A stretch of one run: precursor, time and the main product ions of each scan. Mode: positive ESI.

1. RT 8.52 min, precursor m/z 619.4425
619.439 100
311.259 11
334.170 6
297.242 6
333.164 4
347.234 4
337.101 4
321.246 4
317.216 3
322.248 3
377.236 3
604.611 3
343.240 3
318.248 3
343.193 3
176.094 3
393.247 3
184.075 2
312.267 2
291.201 2
365.151 2

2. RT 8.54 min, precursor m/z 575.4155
575.413 100
297.240 11
353.222 5
301.140 5
311.254 5
573.468 5
312.262 5
537.251 5
307.121 4
170.069 4
340.236 4
460.314 4
153.161 3
333.167 3
223.205 3
249.271 3
277.132 3
289.272 3
393.218 3
291.239 3
572.437 2
573.390 2

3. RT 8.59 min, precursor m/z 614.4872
614.484 100
415.253 78
311.256 57
416.261 24
333.164 23
597.454 22
355.272 18
225.077 17
177.113 17
337.104 16
329.242 15
377.232 15
415.215 14
307.259 14
346.248 14
156.098 13
128.065 13
367.210 13
585.256 13
611.400 13
293.188 12
464.919 12

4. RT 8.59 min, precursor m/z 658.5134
658.510 100
459.274 60
355.285 48
311.253 48
337.103 30
388.238 26
641.485 25
133.084 22
343.257 22
349.256 21
460.290 21
333.173 20
549.928 19
224.210 18
356.288 18
260.174 17
184.076 17
375.229 17
617.673 17
221.133 17
313.271 17
303.234 14

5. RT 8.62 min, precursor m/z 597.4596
311.256 100
312.259 27
415.249 26
177.111 12
133.087 12
297.235 10
416.255 8
317.212 7
327.221 6
380.274 6
403.244 6
183.212 5
594.374 5
477.251 5
285.025 4
386.309 4
304.274 4
311.188 4
223.209 4
377.238 4
307.253 4
294.279 4

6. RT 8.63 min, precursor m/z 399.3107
399.307 100
184.078 12
397.239 8
120.064 8
214.083 7
320.223 7
90.907 7
363.092 7
261.122 7
237.186 6
339.762 6
321.263 6
312.303 5
381.283 5
311.300 4
339.188 4

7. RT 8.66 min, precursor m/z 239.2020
239.201 100
237.221 84
183.142 29
237.181 13
109.065 11
141.077 10
163.143 9
184.144 8
93.068 8
155.108 8
221.199 8
123.117 7
149.144 6
191.107 6
203.180 6
237.103 6
193.191 6
109.098 5
181.163 5
105.070 5
153.127 5
155.145 5

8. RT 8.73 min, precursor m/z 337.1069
337.104 100
155.108 13
321.290 13
335.269 11
149.136 10
335.079 9
232.135 8
252.021 8
289.254 8
176.121 8
111.113 8
293.168 7
321.270 7
151.099 7
335.181 7
335.227 7
317.285 6
303.294 5

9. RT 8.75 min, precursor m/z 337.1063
337.105 100
293.170 15
320.290 14
335.188 12
335.261 10
319.224 9
277.221 9
166.121 8
211.207 7
224.121 7
244.249 7
267.185 7
321.284 6
289.278 6
150.090 6
279.246 5
335.162 5
318.282 5

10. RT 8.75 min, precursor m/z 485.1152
485.112 100
482.308 9
283.167 8
482.828 8
483.362 7
483.272 7
299.082 6
125.093 6
320.188 6
249.118 6
438.326 6
184.076 5
469.306 5
300.085 4
225.183 4
223.072 4
245.188 4
279.229 4
195.102 4
373.103 4
247.202 4

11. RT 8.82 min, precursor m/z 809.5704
184.074 100
809.570 34
807.651 14
185.078 8
807.444 6
653.682 6
355.272 6
806.583 5
337.121 5
108.867 5
125.003 5
807.600 5
523.279 3

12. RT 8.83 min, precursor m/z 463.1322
299.062 100
223.064 98
225.044 96
281.050 48
207.032 40
297.084 36
300.062 26
224.066 22
355.069 21
298.084 20
149.045 20
371.101 18
283.031 14
226.045 13
282.053 13
227.039 13
265.021 12
301.060 11
356.071 11
208.032 10
167.056 9
285.011 8

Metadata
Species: Cyanobacteria
Mass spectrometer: maXis
Preparation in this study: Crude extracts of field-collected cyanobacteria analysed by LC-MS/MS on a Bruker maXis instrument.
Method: maXis LC-MS/MS
Material: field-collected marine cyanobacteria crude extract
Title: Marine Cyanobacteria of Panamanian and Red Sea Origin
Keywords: cyanobacteria
